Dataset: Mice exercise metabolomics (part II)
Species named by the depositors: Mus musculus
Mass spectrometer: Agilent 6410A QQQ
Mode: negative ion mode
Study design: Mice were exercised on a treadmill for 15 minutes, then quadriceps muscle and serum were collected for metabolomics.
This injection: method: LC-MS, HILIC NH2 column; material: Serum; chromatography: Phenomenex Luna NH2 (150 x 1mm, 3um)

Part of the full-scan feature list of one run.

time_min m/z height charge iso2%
27.54 1021.263 1.5e3 - -
27.54 345.094 1.3e3 - -
27.56 210.938 4.8e3 - -
27.56 339.039 1.8e3 - -
27.56 285.105 1.7e3 - -
27.59 134.899 1.7e3 - -
27.63 274.055 1.4e3 - -
27.64 233.928 2.2e3 - -
27.69 258.925 2.4e3 - -
27.69 173.962 1.3e3 - -
27.71 287.917 1.6e3 - -
27.73 325.024 1.9e3 1 -
27.73 209.939 1.6e3 - -
27.73 292.901 1.5e3 - -
27.78 234.935 2.5e3 - -
27.78 312.920 1.6e3 - -
27.78 285.111 1.6e3 - -
27.79 288.916 4.2e3 1 -
27.79 265.153 1.5e3 - -
27.81 115.082 1.5e3 - -
27.81 195.815 1.3e3 - -
27.83 134.906 1.6e3 - -
27.83 336.905 1.5e3 - -
27.83 265.159 1.4e3 - -
27.84 283.270 2.0e3 1 -
27.84 136.940 2.0e3 - -
27.89 194.912 2.0e3 - -
27.93 210.936 5.8e3 - -
27.93 119.036 2.0e3 - -
27.94 257.824 1.5e3 - -
27.96 208.075 1.4e3 - -
27.99 312.911 1.7e3 - -
27.99 364.893 1.6e3 - -
28.01 255.243 4.7e3 - -
28.01 154.957 4.1e3 - -
28.01 233.935 2.5e3 - -
28.01 283.275 2.2e3 - -
28.01 136.944 1.8e3 - -
28.01 134.905 1.6e3 - -
28.01 287.921 1.5e3 - -
28.03 288.912 4.0e3 - -
28.04 154.951 4.7e3 - -
28.04 235.186 1.3e3 - -
28.06 234.933 2.2e3 - -
28.06 292.901 1.9e3 - -
28.06 176.055 1.8e3 - -
28.06 173.966 1.4e3 - -
28.06 197.819 1.3e3 - -
28.08 261.060 2.1e3 - -
28.08 292.894 1.5e3 - -
28.09 174.959 1.4e3 - -
28.11 157.132 2.1e3 - -
28.11 258.931 2.1e3 - -
28.14 261.066 1.9e3 - -
28.16 288.914 3.8e3 1 17
28.21 176.048 2.1e3 - -
28.23 283.270 2.6e3 - -
28.23 209.938 1.8e3 - -
28.24 235.186 1.3e3 - -
28.29 197.813 1.6e3 - -
28.31 330.924 1.3e3 1 -
28.34 176.051 1.9e3 - -
28.36 255.237 5.1e3 1 -
28.43 233.929 2.4e3 - -
28.43 336.903 1.4e3 - -
28.49 339.042 1.3e3 - -
28.54 283.268 2.3e3 - -
28.56 248.977 3.6e3 - -
28.56 143.112 1.3e3 - -
28.59 255.238 5.2e3 - -
28.61 234.927 2.0e3 - -
28.63 255.241 5.0e3 - -
28.64 194.911 2.2e3 - -
28.64 157.129 2.1e3 - -
28.64 325.023 1.9e3 - -
28.64 285.103 1.9e3 - -
28.66 210.938 5.0e3 - -
28.66 248.980 3.8e3 - -
28.66 258.927 2.5e3 - -
28.66 176.053 2.0e3 - -
28.68 154.953 3.8e3 - -
28.68 312.911 1.5e3 - -
28.68 287.918 1.3e3 - -
28.71 283.272 2.7e3 - -
28.73 288.916 4.2e3 1 12
28.73 261.065 1.8e3 - -
28.76 209.942 1.3e3 - -
28.81 234.926 2.3e3 - -
28.83 255.236 5.2e3 - -
28.83 154.951 4.1e3 - -
28.83 258.923 2.3e3 - -
28.84 283.268 2.8e3 - -
28.84 233.928 2.2e3 - -
28.84 261.060 2.0e3 - -
28.84 143.110 1.3e3 - -
28.86 249.040 3.3e3 - -
28.86 194.911 2.4e3 - -
28.86 287.912 1.3e3 - -
28.89 292.894 1.4e3 - -
28.91 325.025 1.9e3 1 41
